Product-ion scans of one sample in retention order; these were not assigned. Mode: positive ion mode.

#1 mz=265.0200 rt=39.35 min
247.171 100
223.148 19
207.186 17
219.189 13
229.212 11
205.168 8
149.053 7
209.180 7
165.181 7
237.301 7
127.162 6
248.195 6
155.200 4
123.106 4

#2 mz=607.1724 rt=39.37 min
237.034 100
385.085 89
163.013 79
311.060 79
589.446 14
588.583 10
133.000 8
429.155 6
281.064 6
547.055 6
207.060 6
551.403 5
267.156 5
477.439 4

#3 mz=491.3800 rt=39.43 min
446.382 100
473.320 17
445.354 13
402.951 10
474.270 6
403.912 4
308.195 3
401.058 3
433.310 2
417.048 2
482.796 2
431.298 2
455.334 2
407.034 2

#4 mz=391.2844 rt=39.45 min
148.967 100
279.090 98
113.056 34
261.099 23
166.952 20
373.197 7
374.206 2
346.257 2
331.216 1
355.269 1
328.164 1
233.067 1
279.918 1
251.211 1

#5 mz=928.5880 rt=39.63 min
623.544 100
287.072 20
664.680 4
883.693 4
624.588 2
910.809 2
288.054 2
313.344 1
766.618 1
911.713 1
672.448 1

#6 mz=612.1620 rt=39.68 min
357.068 100
355.070 52
221.084 40
356.070 36
285.010 21
299.061 21
281.051 20
301.061 19
149.045 19
287.010 16
417.036 16
402.982 15
239.094 15
283.047 11

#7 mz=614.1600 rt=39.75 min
597.018 100
299.196 19
357.074 17
297.089 16
281.146 12
283.150 12
359.196 8
595.717 7
358.122 7
597.710 6
551.352 6
298.057 6
355.112 5
569.267 5

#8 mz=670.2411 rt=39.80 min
593.090 100
355.022 76
371.048 74
445.133 44
625.444 32
607.354 14
222.949 11
652.491 9
577.189 7
429.069 7
606.689 6
653.255 5
369.077 5
464.152 5

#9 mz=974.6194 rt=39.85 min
956.885 100
599.670 37
914.794 33
938.613 27
466.337 25
401.397 24
856.434 23
787.455 22
882.708 21
916.695 20
672.876 19
835.231 18
929.964 18
887.545 16

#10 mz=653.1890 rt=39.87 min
635.550 100
636.529 48
447.209 44
590.410 43
597.402 35
634.653 34
608.555 30
341.325 28
589.637 24
595.411 22
342.287 19
468.385 19
521.360 17
637.165 16

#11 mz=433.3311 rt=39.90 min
275.066 100
289.143 89
141.066 57
127.047 42
148.929 15
293.225 13
307.177 12
320.851 7
322.983 4
289.924 1

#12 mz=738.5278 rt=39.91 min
597.571 100
720.589 49
375.306 42
693.568 29
675.639 22
721.495 13
657.831 11
475.303 10
553.635 9
360.365 8
198.963 8
680.722 7
528.617 7
267.212 7

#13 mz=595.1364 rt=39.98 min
576.474 100
577.448 95
184.033 34
549.532 13
578.275 11
550.581 11
537.302 11
532.632 10
531.491 9
356.064 6
373.145 6
579.545 5
535.376 5
355.153 5

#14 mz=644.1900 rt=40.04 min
595.137 100
599.140 58
373.075 46
356.994 40
299.086 36
447.066 36
283.081 27
609.268 27
594.481 26
371.153 24
355.064 21
626.416 21
223.004 18
598.495 17

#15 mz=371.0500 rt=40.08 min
328.945 100
355.060 84
194.974 28
353.052 26
259.129 24
294.951 13
311.007 13
146.943 10
241.114 8
128.980 8
268.977 4
325.299 4
268.274 3
203.025 2

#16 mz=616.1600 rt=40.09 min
598.987 100
597.700 10
299.005 10
283.052 9
285.093 8
301.100 7
356.910 7
298.196 6
281.099 5
607.292 5
282.013 5
313.341 4
359.144 4
553.521 4

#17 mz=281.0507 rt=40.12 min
263.148 100
223.178 10
239.109 9
179.138 7
235.181 7
185.123 6
253.191 6
245.202 5
264.265 5
151.089 5
169.126 5
262.237 5
265.191 5
221.153 5

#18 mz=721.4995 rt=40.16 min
622.370 100
703.636 88
184.132 55
704.598 31
676.471 29
661.678 26
621.314 25
663.462 25
578.578 20
597.896 19
623.523 18
603.904 18
549.590 15
640.657 15

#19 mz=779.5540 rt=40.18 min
761.554 100
525.272 37
549.583 19
625.493 18
231.063 14
594.615 14
361.264 14
638.671 13
313.235 13
387.339 12
386.238 11
734.899 10
339.302 9
184.004 9

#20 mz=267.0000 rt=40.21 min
249.172 100
211.189 23
169.101 12
207.155 11
250.133 11
231.179 11
239.256 8
154.963 8
123.137 8
221.187 7
193.148 7
225.141 6
191.134 6
209.108 5

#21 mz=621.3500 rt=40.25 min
415.217 100
565.314 34
225.068 18
239.083 18
337.193 15
229.139 10
416.195 6
509.237 5
351.227 5
281.114 5
161.034 4
335.208 3
295.117 3
173.018 3

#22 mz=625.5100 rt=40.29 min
313.263 100
314.246 79
339.260 46
520.170 46
315.222 36
368.272 24
239.246 22
369.203 21
607.627 19
185.055 18
199.087 17
367.261 17
201.063 17
213.128 16

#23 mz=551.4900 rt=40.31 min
238.181 100
237.181 90
239.168 83
240.195 64
533.487 46
241.167 29
477.440 29
534.335 28
137.068 21
220.193 20
219.185 18
294.223 18
221.181 17
123.103 17

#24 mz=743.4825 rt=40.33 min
194.930 100
571.508 88
549.499 75
589.525 9
487.340 6
725.654 4
602.517 3
177.035 3
413.257 3
550.353 3
507.412 2
698.441 2
489.431 1
572.605 1

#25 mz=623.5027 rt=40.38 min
313.229 100
623.494 58
239.147 24
367.232 22
168.990 13
157.015 12
213.100 11
199.048 11
293.223 11
211.107 11
182.938 10
142.966 10
197.018 10
185.048 9

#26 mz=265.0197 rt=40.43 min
247.160 100
229.226 18
123.078 16
207.140 16
149.056 13
223.119 11
246.222 11
237.141 9
109.118 8
177.113 8
127.090 7
248.104 7
181.220 6
219.215 6

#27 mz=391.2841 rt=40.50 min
149.022 100
279.127 93
113.112 35
167.006 21
261.130 21
373.342 7
279.897 3
259.989 2
233.127 2
328.254 2
346.318 2
331.330 1
277.910 1

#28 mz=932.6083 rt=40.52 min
672.578 100
627.744 45
914.631 43
626.474 39
599.580 26
690.496 17
671.574 17
650.587 17
915.677 15
282.939 12
856.359 11
649.714 9
412.334 8
558.629 7

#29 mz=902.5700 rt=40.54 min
286.925 100
844.596 21
647.388 9
603.674 8
639.641 6
469.444 5
815.646 5
884.723 4
885.610 4
456.436 4
470.455 3
287.803 3
717.626 3
843.184 2

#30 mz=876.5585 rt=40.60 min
789.565 100
858.656 74
616.679 70
859.844 55
876.555 48
818.931 41
831.624 41
601.691 40
577.566 33
774.380 29
867.563 28
608.144 25
477.670 25
813.817 22

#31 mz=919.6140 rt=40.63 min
901.631 100
302.982 67
615.338 53
770.648 43
591.989 39
681.313 34
659.686 31
734.653 29
859.648 28
607.318 26
861.508 25
663.175 24
682.646 21
704.470 21

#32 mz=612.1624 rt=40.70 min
355.070 100
299.062 85
281.051 78
223.063 50
225.043 19
285.011 10
357.067 9
297.081 8
229.788 3
383.889 3
180.830 3
98.873 2
207.039 2

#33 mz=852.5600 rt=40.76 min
794.488 100
667.586 17
834.537 17
765.653 13
795.417 5
711.738 5
599.594 5
792.670 5
385.282 5
807.773 4
767.508 4
549.511 4
751.519 4
523.315 4

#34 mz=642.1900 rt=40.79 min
593.072 100
597.230 85
371.072 75
299.058 66
297.151 50
445.173 43
355.084 42
282.028 35
283.036 34
280.991 28
623.549 28
607.292 25
595.970 23
624.555 21

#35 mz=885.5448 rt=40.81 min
625.541 100
700.562 14
624.610 13
623.481 6
867.726 5
369.272 5
626.474 5
798.556 4
339.365 3
313.246 3
766.530 2
765.543 2
269.333 2
868.585 2

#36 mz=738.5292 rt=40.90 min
738.523 100
375.318 41
693.533 28
720.679 27
675.545 27
597.719 24
680.676 23
553.569 19
364.251 18
566.606 17
664.480 16
301.311 15
602.549 14
465.440 13

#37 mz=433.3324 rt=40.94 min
275.080 100
289.176 85
141.081 51
148.973 39
127.068 38
307.203 22
85.089 22
320.922 16
293.145 14
322.908 11
99.086 10
415.341 5
318.966 2
414.343 2

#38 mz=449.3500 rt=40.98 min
141.072 100
309.214 100
142.104 85
308.176 77
290.185 71
291.133 61
99.106 29
289.208 28
313.299 27
307.187 24
431.351 23
143.091 22
100.107 15
433.154 14

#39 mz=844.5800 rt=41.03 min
649.538 100
659.607 69
826.632 15
627.576 13
672.648 12
363.269 12
339.336 10
625.599 7
788.706 5
486.370 5
781.548 5
660.677 4
626.551 4
184.085 4

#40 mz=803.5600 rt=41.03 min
184.073 100
219.174 20
220.177 11
185.077 10
221.181 3
411.346 2
113.122 2
576.013 2
93.044 2
583.301 2
715.450 2
181.086 2
485.811 2
423.313 2

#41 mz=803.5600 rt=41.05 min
219.069 100
220.057 80
786.492 65
785.687 24
730.514 20
221.067 19
729.275 7
618.432 7
203.077 6
183.993 5
617.342 5
204.028 5
561.156 4
784.576 4

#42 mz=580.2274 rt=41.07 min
371.032 100
562.463 67
445.090 57
535.455 41
564.160 23
482.347 22
517.527 21
522.173 16
561.494 16
563.349 13
520.371 11
516.778 11
534.436 9
372.195 7

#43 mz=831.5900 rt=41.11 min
219.134 100
220.096 62
646.521 28
221.075 17
813.693 14
771.625 8
645.637 7
203.157 7
812.988 7
744.674 6
204.214 5
733.576 5
659.542 4
785.558 4

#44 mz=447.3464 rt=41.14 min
141.065 100
307.128 93
289.029 89
85.082 31
99.080 23
148.944 7
166.980 3
431.038 2
307.936 1

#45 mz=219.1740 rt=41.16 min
203.153 100
201.217 58
145.100 50
177.978 34
163.170 30
149.103 29
173.054 21
159.086 16
135.133 16
177.096 14
176.093 13
137.150 8
161.172 6
159.875 4

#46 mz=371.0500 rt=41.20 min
328.980 100
355.039 83
259.201 24
194.979 24
353.073 21
310.961 13
294.932 12
241.042 7
128.926 6
147.054 6
325.214 5
268.984 4
354.121 3
287.082 3

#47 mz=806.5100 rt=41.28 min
806.507 100
370.174 32
588.340 20
184.073 11
152.007 10
241.156 7
219.174 7
382.172 1

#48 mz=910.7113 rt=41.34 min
650.601 100
648.538 37
892.599 27
823.740 26
893.636 23
649.797 23
282.971 17
765.553 16
651.640 14
284.082 13
594.501 12
627.934 11
628.684 11
812.047 10

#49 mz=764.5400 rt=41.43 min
579.520 100
198.892 65
623.574 50
746.634 42
701.533 18
184.070 16
509.323 11
375.386 11
691.480 10
577.579 10
401.363 9
611.609 9
719.648 8
373.352 7

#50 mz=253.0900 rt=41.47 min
235.129 100
210.988 85
194.991 56
217.252 21
193.037 19
169.060 9
207.188 9
236.100 8
197.118 8
177.033 7
151.115 6
123.143 6
225.170 5
211.977 5

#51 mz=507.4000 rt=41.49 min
462.365 100
489.491 63
155.186 28
448.382 22
490.384 20
308.281 14
461.541 13
471.483 12
491.106 12
253.072 12
447.494 11
449.732 11
307.125 10
463.306 10

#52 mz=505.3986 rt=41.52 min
487.497 100
460.323 40
488.413 29
283.094 27
489.189 23
447.227 23
417.207 15
281.157 13
497.033 11
401.183 11
442.348 11
366.279 10
226.193 9
343.129 9

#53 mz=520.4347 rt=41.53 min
475.283 100
502.367 70
503.385 66
457.304 21
447.330 20
390.342 14
460.659 12
504.440 12
415.974 10
419.334 10
421.365 9
476.292 8
365.247 8
512.099 8

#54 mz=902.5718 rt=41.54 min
470.323 100
287.003 92
456.388 69
885.708 65
642.562 63
603.606 62
815.429 56
884.554 55
842.487 55
455.379 48
844.544 47
817.548 47
647.278 36
879.131 35

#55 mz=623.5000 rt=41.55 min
313.229 100
623.509 63
367.271 22
567.311 19
239.207 17
169.085 13
605.521 12
293.170 11
209.126 10
185.063 9
197.038 9
171.093 9
211.152 9
143.067 9

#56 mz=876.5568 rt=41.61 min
184.073 100
816.485 14
789.448 13
198.974 10
684.549 7
538.984 6
665.404 6
794.715 6
125.000 6
701.022 6
324.949 6
554.050 6
237.892 5
331.887 5

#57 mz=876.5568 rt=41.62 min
816.563 100
789.558 98
691.677 89
791.577 80
858.583 55
603.626 55
577.485 42
616.599 32
184.058 26
771.497 20
859.633 18
790.485 18
632.671 17
800.623 15

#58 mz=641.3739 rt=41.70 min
194.942 100
596.190 4
623.392 4
624.487 4
567.511 3
456.492 3
581.393 3
595.422 3
281.113 3
578.617 3
583.430 3
469.498 2
560.569 2
299.141 2

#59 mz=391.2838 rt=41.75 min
279.101 100
148.971 95
113.078 33
261.030 25
166.961 17
71.103 13
373.346 6
279.759 3
233.067 2
333.361 1
329.275 1

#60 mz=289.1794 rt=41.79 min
271.214 100
272.154 36
229.140 24
228.194 23
244.170 17
253.178 15
226.106 15
177.224 14
261.095 14
231.114 14
243.203 13
175.167 12
189.041 11
97.023 10

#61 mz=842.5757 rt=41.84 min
657.592 100
625.533 41
824.492 27
656.615 15
387.285 12
761.592 10
622.496 10
779.534 8
655.666 6
671.635 6
624.537 5
658.497 5
184.038 5
797.620 4

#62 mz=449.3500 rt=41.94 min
290.127 100
291.107 96
141.042 89
142.088 79
308.161 43
309.152 42
289.115 41
85.116 36
99.125 29
143.104 17
313.345 15
100.100 13
307.252 10
431.299 7

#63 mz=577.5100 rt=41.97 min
320.209 100
264.149 71
263.157 69
319.182 68
321.212 59
265.224 53
240.147 47
239.164 42
503.437 37
245.152 19
163.169 17
521.594 16
559.551 15
246.254 15

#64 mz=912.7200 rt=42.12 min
649.580 100
894.759 39
792.596 30
849.453 28
895.655 21
652.590 20
624.587 19
854.794 19
825.570 16
727.649 15
853.139 15
831.669 14
815.551 14
584.301 11

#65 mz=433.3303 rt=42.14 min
275.050 100
289.090 90
141.056 46
127.048 45
148.958 36
320.923 36
322.909 25
307.200 22
293.168 21
99.084 10
415.449 8
433.337 5
319.071 5
210.987 5

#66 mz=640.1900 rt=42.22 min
355.069 100
299.061 46
281.051 37
223.063 33
297.082 18
371.101 4
225.042 4
285.007 3
100.112 3
583.257 2
584.249 2
283.263 2
341.305 2
397.920 2

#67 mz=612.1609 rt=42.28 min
299.062 100
355.070 97
281.051 89
223.063 72
285.009 72
225.043 58
149.045 34
357.068 31
287.006 28
221.084 21
239.095 14
402.984 12
286.010 12
301.056 11

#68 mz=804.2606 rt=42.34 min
503.103 100
741.138 66
371.063 58
429.113 54
445.134 45
281.037 43
355.048 40
519.198 23
785.632 18
786.582 15
297.061 15
418.290 14
619.670 12
419.302 11

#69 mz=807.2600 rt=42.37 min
744.129 100
506.076 62
505.075 49
665.597 42
183.956 35
504.144 33
431.168 30
372.062 28
432.130 28
447.111 28
448.157 24
666.566 23
430.203 22
356.110 21

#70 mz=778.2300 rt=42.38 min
743.088 100
505.102 26
431.146 14
503.090 14
447.082 13
373.049 11
371.058 10
281.008 10
183.945 9
357.002 9
504.055 8
429.082 8
521.097 7
372.081 7

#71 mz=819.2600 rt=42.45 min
195.003 100
184.073 28
647.495 15
625.513 8
479.088 6
155.032 6
326.912 5
555.858 5
438.289 5
555.813 5
186.231 5
674.583 5
200.075 5

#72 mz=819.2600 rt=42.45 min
647.537 100
601.553 30
602.656 14
600.647 13
625.605 9
634.762 8
633.622 8
801.645 7
665.547 7
195.064 5
599.662 5
575.718 4
489.322 3
800.718 3

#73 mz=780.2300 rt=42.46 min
745.074 100
505.119 14
507.104 14
373.112 11
506.173 10
762.565 10
357.009 9
431.153 9
433.124 8
447.103 7
282.984 7
183.969 6
371.006 6
743.317 6

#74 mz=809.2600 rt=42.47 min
624.552 100
623.554 43
745.987 40
506.186 19
508.178 18
507.168 14
184.046 13
505.171 13
431.081 12
637.605 12
433.167 12
448.167 11
432.080 11
374.164 11

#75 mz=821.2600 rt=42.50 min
648.550 100
626.659 53
649.572 44
625.614 30
184.013 29
803.595 21
647.678 18
194.994 12
576.615 12
635.629 11
761.598 11
575.582 8
627.687 6
802.649 6

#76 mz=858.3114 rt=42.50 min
207.998 100
184.073 87
283.018 46
673.513 40
100.112 35
771.487 28
120.966 17
447.336 14
575.467 11
576.503 10
465.239 10
385.987 8
284.078 7
329.190 7

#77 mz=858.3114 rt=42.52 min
673.614 100
771.593 21
840.745 11
283.058 7
672.652 7
760.583 5
671.521 4
651.585 4
770.575 4
840.053 4
652.610 4
184.073 3
598.508 3
597.614 3

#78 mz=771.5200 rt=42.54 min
195.003 100
577.509 18
196.006 17
197.007 14
599.491 5
176.992 4
576.508 3
339.290 3
184.073 3
120.966 3
575.505 2
313.274 2
95.086 2
459.247 1

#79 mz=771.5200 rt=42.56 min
599.518 100
194.930 21
577.577 17
598.532 10
597.511 10
753.538 9
459.323 8
433.291 6
196.921 4
600.396 4
617.626 4
195.981 4
576.457 4
313.296 3

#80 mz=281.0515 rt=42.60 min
263.125 100
281.048 59
245.168 21
235.211 18
221.115 16
123.031 12
113.143 11
127.032 9
264.189 8
239.101 8
265.057 7
225.119 6
223.279 6
105.090 5

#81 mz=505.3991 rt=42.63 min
283.070 100
281.064 60
417.138 47
460.364 44
282.024 40
487.481 30
343.080 25
488.364 16
223.027 14
284.128 10
221.171 10
459.445 9
489.109 9
401.081 9

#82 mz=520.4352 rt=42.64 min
475.402 100
502.502 75
503.423 63
504.166 62
457.173 26
282.040 25
501.487 23
447.383 21
462.516 17
390.319 17
363.262 17
487.265 16
307.172 16
460.451 15

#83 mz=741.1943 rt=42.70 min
723.565 100
722.618 53
600.468 42
654.099 38
681.553 34
184.046 29
724.433 27
429.165 18
643.545 17
617.689 17
594.341 16
682.595 16
695.863 12
647.607 10

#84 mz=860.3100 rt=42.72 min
802.571 100
675.592 88
842.544 21
773.698 20
600.664 14
674.627 13
562.398 8
843.650 8
599.554 6
824.490 5
208.014 5
673.635 5
762.596 5
801.225 5

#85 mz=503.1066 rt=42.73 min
149.045 100
299.061 68
281.051 52
344.976 45
167.055 19
221.084 16
326.965 11
359.027 10
147.065 8
239.095 7
341.018 4
283.029 4
415.036 3
324.985 3

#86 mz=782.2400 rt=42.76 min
782.243 100
747.172 3
184.008 2
641.606 1
764.590 1

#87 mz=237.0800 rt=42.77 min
195.036 100
116.968 56
237.083 15
134.979 9
152.989 2

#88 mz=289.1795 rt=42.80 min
271.142 100
272.054 41
228.954 38
107.084 23
253.110 22
205.245 17
247.113 16
137.124 13
281.184 13
171.179 13
133.136 13
207.103 12
169.182 12
217.147 10

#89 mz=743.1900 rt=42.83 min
602.660 100
383.251 91
382.271 85
725.579 66
601.554 34
571.519 23
724.615 21
549.590 20
194.971 19
184.102 18
684.514 17
726.545 13
603.606 10
683.642 9

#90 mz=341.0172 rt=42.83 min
341.018 100
324.987 87
91.058 3
309.963 1

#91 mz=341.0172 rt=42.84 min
324.943 100
323.220 18
325.984 16
322.261 10
295.233 9
281.183 9
267.193 9
285.194 6
299.254 5
73.097 5
296.207 5
305.229 4
209.115 3
253.185 2

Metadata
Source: Mus musculus
Mass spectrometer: LTQ Orbitrap Velos
Material: lung
Method: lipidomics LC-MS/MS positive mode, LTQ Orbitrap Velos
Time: 2 days
Study: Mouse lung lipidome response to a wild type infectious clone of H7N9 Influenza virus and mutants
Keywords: omics, lipidomics, H7N9
